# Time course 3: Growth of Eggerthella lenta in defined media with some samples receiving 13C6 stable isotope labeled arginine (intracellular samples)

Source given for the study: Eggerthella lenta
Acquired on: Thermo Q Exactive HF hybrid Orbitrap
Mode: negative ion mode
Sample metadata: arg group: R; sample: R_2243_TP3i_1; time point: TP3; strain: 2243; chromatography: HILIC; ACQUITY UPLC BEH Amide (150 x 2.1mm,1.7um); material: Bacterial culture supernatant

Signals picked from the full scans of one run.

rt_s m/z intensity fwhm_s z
287 146.9413 2.4e4 37 -
287 159.0777 1.4e4 8 -
288 243.0624 1.2e5 5 -
288 289.0681 9.0e4 5 1
288 279.0392 3.4e4 4 -
288 91.0067 3.4e4 10 -
288 357.0556 3.3e4 5 -
288 146.9050 2.2e4 10 -
288 370.8396 1.6e4 29 -
289 135.0313 4.2e4 4 -
289 353.8491 3.5e4 52 -
289 190.9788 2.9e4 10 -
289 212.0200 2.3e4 46 -
289 146.9071 2.1e4 19 -
289 190.9387 1.9e4 28 -
290 218.8764 1.9e4 32 -
290 205.9234 1.8e4 43 -
291 329.0855 1.4e5 5 1
291 144.9433 1.0e5 65 -
291 91.0202 5.5e4 10 -
291 61.9974 4.3e4 6 -
291 159.8869 3.9e4 70 -
291 302.0663 3.0e4 5 -
291 214.9395 3.0e4 9 -
291 113.0081 2.9e4 15 -
291 187.9099 2.3e4 10 -
291 101.9520 2.0e4 41 -
291 206.9219 1.7e4 54 -
291 285.1265 1.6e4 10 -
292 275.8800 2.8e4 49 -
292 266.0897 2.2e4 4 -
292 355.8499 1.8e4 15 -
292 126.0561 1.7e4 13 -
292 214.8924 1.6e4 9 -
292 366.0148 1.6e4 4 -
292 178.9161 1.5e4 36 -
293 359.1252 2.8e4 4 -
293 131.0826 2.5e4 53 -
293 131.0907 1.9e4 116 -
293 337.8617 1.5e4 19 -
293 189.9079 1.4e4 4 -
295 140.9861 6.5e4 16 -
295 226.9092 6.4e4 49 -
295 134.0143 2.7e4 12 -
295 185.8959 1.8e4 32 -
295 260.9163 1.4e4 24 -
295 147.9420 4.0e4 59 -
295 112.9636 2.6e4 13 -
295 403.8318 2.4e4 61 -
295 146.9689 2.1e4 10 -
295 112.0517 1.4e4 27 -
296 190.8798 2.9e4 14 -
296 191.9797 1.7e4 7 -
296 190.9181 1.6e4 16 -
297 189.9317 1.7e5 67 -
297 135.0107 7.6e4 36 -
297 173.1045 6.0e4 68 -
297 155.8742 2.5e4 19 -
297 335.8624 2.1e4 28 -
297 334.8639 2.1e4 42 -
297 148.9428 1.7e4 38 -
297 156.0303 1.4e4 33 -
298 111.0201 1.6e5 22 -
298 385.8453 1.7e4 59 -
298 162.0232 1.4e4 28 -
298 118.0510 1.6e5 27 -
298 98.9069 4.1e4 133 -
298 388.8420 3.1e4 28 -
298 146.9707 2.6e4 6 -
298 212.1308 2.4e4 31 -
298 138.9876 2.0e4 11 -
298 190.9206 1.7e4 14 -
298 357.8265 1.6e4 91 -
298 212.0634 1.5e4 34 -
299 307.8562 4.8e4 60 -
299 301.1594 3.2e4 15 -
299 145.0255 3.2e4 4 -
300 340.8548 1.5e4 38 -
300 404.8467 1.5e4 53 -
302 90.9874 5.9e4 15 -
302 61.9791 4.7e4 13 -
302 100.9051 1.6e4 4 -
303 153.9000 6.5e4 85 -
303 275.9061 3.7e4 90 -
303 384.8464 1.8e4 29 -
304 116.9286 2.1e5 6 -
304 89.0245 2.0e5 7 -
304 143.8652 1.4e5 113 -
304 111.0200 1.4e5 3 -
304 336.8590 1.3e5 75 -
304 199.8870 9.8e4 74 -
304 140.9862 6.1e4 17 -
304 124.9840 5.3e4 7 -
304 336.0373 4.8e4 5 -
304 91.0206 4.5e4 6 -
304 61.9978 3.4e4 6 -
304 133.0668 3.1e4 56 -
304 214.8249 2.7e4 16 -
304 190.8824 2.5e4 8 -
304 238.8585 2.2e4 18 -
